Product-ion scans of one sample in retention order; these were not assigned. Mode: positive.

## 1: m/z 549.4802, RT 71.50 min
#peak_mz | norm. int.
95.0844 | 94
97.1000 | 41
109.0998 | 62
111.1154 | 21
121.0995 | 44
123.1152 | 38
135.1150 | 39
137.1305 | 19
149.1303 | 19
549.4794 | 100

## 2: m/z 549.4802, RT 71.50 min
#peak_mz | norm. int.
137.0420 | 22
211.2044 | 47
219.1613 | 41
237.2151 | 100
239.2415 | 48
247.2370 | 26
265.2571 | 84
313.3164 | 68
321.2818 | 31
475.5639 | 40

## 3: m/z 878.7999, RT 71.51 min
#peak_mz | norm. int.
95.0843 | 15
97.1001 | 8
109.0997 | 9
184.0706 | 100
265.2488 | 7
577.5097 | 25
578.5131 | 14
579.5221 | 35
604.5286 | 7
605.5367 | 30

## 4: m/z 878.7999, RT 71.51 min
#peak_mz | norm. int.
184.1001 | 19
551.6626 | 57
560.7093 | 18
577.9177 | 100
578.6932 | 42
579.5028 | 98
581.6115 | 20
623.7368 | 47
781.2217 | 19
819.8180 | 61

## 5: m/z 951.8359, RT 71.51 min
#peak_mz | norm. int.
305.0462 | 100
481.3553 | 54
593.6689 | 46
602.3124 | 62
604.6271 | 51
670.4080 | 53
723.3793 | 49
893.9929 | 47
934.2296 | 89
949.8457 | 52

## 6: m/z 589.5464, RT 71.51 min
#peak_mz | norm. int.
95.0844 | 44
97.1000 | 100
107.0843 | 8
109.0998 | 29
111.1154 | 43
121.0996 | 23
123.1152 | 14
135.1150 | 22
149.1304 | 10
265.2490 | 10

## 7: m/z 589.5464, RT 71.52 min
#peak_mz | norm. int.
135.1097 | 14
151.0903 | 14
177.1604 | 16
251.1228 | 33
265.1934 | 48
289.2939 | 37
307.3524 | 100
321.2353 | 17
339.2934 | 30
515.4803 | 16

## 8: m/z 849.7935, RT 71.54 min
#peak_mz | norm. int.
511.4926 | 48
533.7723 | 31
534.5524 | 17
537.5184 | 20
575.6783 | 23
577.6146 | 47
749.0270 | 18
754.4387 | 20
831.8899 | 100
848.1425 | 49

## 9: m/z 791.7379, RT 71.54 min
#peak_mz | norm. int.
95.0846 | 12
97.0999 | 51
109.1000 | 12
111.1153 | 40
184.0704 | 38
229.2127 | 100
257.2436 | 65
523.4547 | 11
535.4938 | 10
563.5369 | 9

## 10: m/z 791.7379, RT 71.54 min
#peak_mz | norm. int.
509.5244 | 7
523.4936 | 22
535.5502 | 100
563.5420 | 96

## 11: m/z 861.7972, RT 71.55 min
#peak_mz | norm. int.
503.7793 | 17
577.6001 | 58
578.6116 | 48
579.6093 | 38
604.5712 | 25
605.6453 | 100
606.5616 | 18
609.3593 | 32
826.4598 | 15
844.8879 | 21

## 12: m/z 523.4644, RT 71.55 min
#peak_mz | norm. int.
95.0844 | 79
97.1000 | 24
109.0998 | 57
111.1155 | 15
123.1153 | 33
137.1306 | 15
151.1456 | 4
211.2025 | 22
239.2335 | 14
523.4645 | 100

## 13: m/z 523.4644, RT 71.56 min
#peak_mz | norm. int.
109.0617 | 13
123.1157 | 6
136.8961 | 9
151.1110 | 8
211.1324 | 100
221.2022 | 14
239.1636 | 94
295.2125 | 7
463.5311 | 7
504.7699 | 5

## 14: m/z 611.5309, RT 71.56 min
#peak_mz | norm. int.
93.0686 | 28
95.0843 | 32
97.0999 | 57
107.0844 | 22
109.0996 | 32
111.1153 | 31
121.0994 | 23
295.2369 | 23
313.2479 | 33
611.5318 | 100

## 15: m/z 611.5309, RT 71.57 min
#peak_mz | norm. int.
199.1534 | 27
215.1852 | 36
269.2869 | 27
281.2982 | 65
287.2886 | 36
295.2969 | 98
307.3724 | 26
313.2882 | 28
369.3510 | 100
371.3333 | 56

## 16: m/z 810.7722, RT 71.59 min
#peak_mz | norm. int.
510.6794 | 7
523.6061 | 9
535.5614 | 9
536.6073 | 20
537.6390 | 47
539.6803 | 14
551.5700 | 9
564.1106 | 6
565.6448 | 35
793.6642 | 100

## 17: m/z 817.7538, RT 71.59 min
#peak_mz | norm. int.
95.0844 | 23
97.1000 | 53
109.0998 | 19
111.1155 | 28
123.1151 | 12
135.1150 | 14
184.0706 | 100
185.0743 | 13
229.2130 | 13
257.2437 | 19

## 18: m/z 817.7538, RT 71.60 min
#peak_mz | norm. int.
293.2731 | 5
321.3444 | 4
535.5463 | 49
543.5609 | 5
549.5424 | 25
561.5693 | 100
563.5855 | 65
575.6167 | 11
589.6010 | 61
799.7476 | 8

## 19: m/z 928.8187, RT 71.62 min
#peak_mz | norm. int.
95.0843 | 59
109.0998 | 46
121.0995 | 43
339.2841 | 34
341.3005 | 41
579.5261 | 74
605.5413 | 100
627.5251 | 92
629.5410 | 59
655.5564 | 58

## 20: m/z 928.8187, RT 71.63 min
#peak_mz | norm. int.
579.5406 | 22
601.4943 | 6
603.5089 | 10
605.5565 | 61
627.5638 | 48
629.5817 | 26
631.6546 | 8
655.5886 | 19
893.8746 | 8
911.8094 | 100

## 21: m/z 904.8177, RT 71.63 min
#peak_mz | norm. int.
95.0843 | 22
97.0999 | 13
109.0997 | 16
135.1149 | 10
265.2487 | 18
293.2795 | 10
577.5101 | 65
603.5255 | 22
605.5412 | 100
631.5562 | 51

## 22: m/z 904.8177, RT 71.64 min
#peak_mz | norm. int.
577.6322 | 64
581.7520 | 4
602.8383 | 7
603.6262 | 28
605.5688 | 100
631.6430 | 48
845.7258 | 5
869.8557 | 6
887.8448 | 23

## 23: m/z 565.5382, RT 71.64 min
#peak_mz | norm. int.
95.0843 | 70
96.0875 | 15
97.0999 | 100
98.1032 | 34
109.0997 | 47
111.1154 | 45
112.1184 | 14
123.1152 | 30
282.2756 | 13
310.3065 | 11

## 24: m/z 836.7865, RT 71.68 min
#peak_mz | norm. int.
536.6373 | 20
537.5078 | 23
538.5778 | 14
562.6178 | 38
563.6596 | 68
564.6560 | 29
565.5569 | 27
591.6605 | 10
818.7201 | 15
819.7924 | 100

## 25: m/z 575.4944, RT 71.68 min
#peak_mz | norm. int.
95.0844 | 92
97.1000 | 40
107.0842 | 20
109.0998 | 65
121.0996 | 62
123.1152 | 35
135.1150 | 59
137.1306 | 23
149.1304 | 27
575.4951 | 100

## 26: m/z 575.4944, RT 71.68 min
#peak_mz | norm. int.
135.1429 | 32
149.1712 | 21
219.2019 | 40
237.2512 | 65
263.2668 | 23
265.2564 | 100
313.3616 | 35
319.3561 | 64
339.3548 | 74
501.4176 | 21

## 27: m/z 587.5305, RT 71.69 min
#peak_mz | norm. int.
95.0843 | 44
97.0999 | 92
109.0997 | 32
111.1153 | 48
121.0994 | 11
123.1152 | 19
125.1307 | 14
135.1149 | 12
137.1306 | 11
587.5316 | 100

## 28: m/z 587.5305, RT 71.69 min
#peak_mz | norm. int.
163.1603 | 16
191.1945 | 16
289.2852 | 52
305.2108 | 25
307.3171 | 100
319.3632 | 22
321.2809 | 17
447.4204 | 17
529.5812 | 32
569.6063 | 43

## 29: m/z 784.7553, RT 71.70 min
#peak_mz | norm. int.
184.0993 | 50
394.2785 | 27
460.2074 | 41
644.5510 | 33
712.7942 | 22
725.7479 | 52
742.9092 | 31
756.7572 | 23
767.0521 | 100
767.8104 | 39

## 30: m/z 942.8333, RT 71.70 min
#peak_mz | norm. int.
604.7714 | 10
615.7123 | 10
616.6912 | 14
618.6260 | 13
629.6526 | 13
630.6134 | 16
643.6432 | 15
644.5830 | 44
645.7311 | 16
926.8350 | 100

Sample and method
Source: Homo sapiens
Mass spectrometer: LTQ Orbitrap Velos
Preparation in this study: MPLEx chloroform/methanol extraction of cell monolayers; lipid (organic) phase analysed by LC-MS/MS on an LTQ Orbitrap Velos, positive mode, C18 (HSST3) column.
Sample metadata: time: 24 h; material: cultured lung cells, lipid extract; method: lipidomics LC-MS/MS, positive mode, C18 column, LTQ Orbitrap Velos; extract: MPLEx chloroform/methanol, organic phase (lipids); treatment: mock infection; strain: Calu-3
Project: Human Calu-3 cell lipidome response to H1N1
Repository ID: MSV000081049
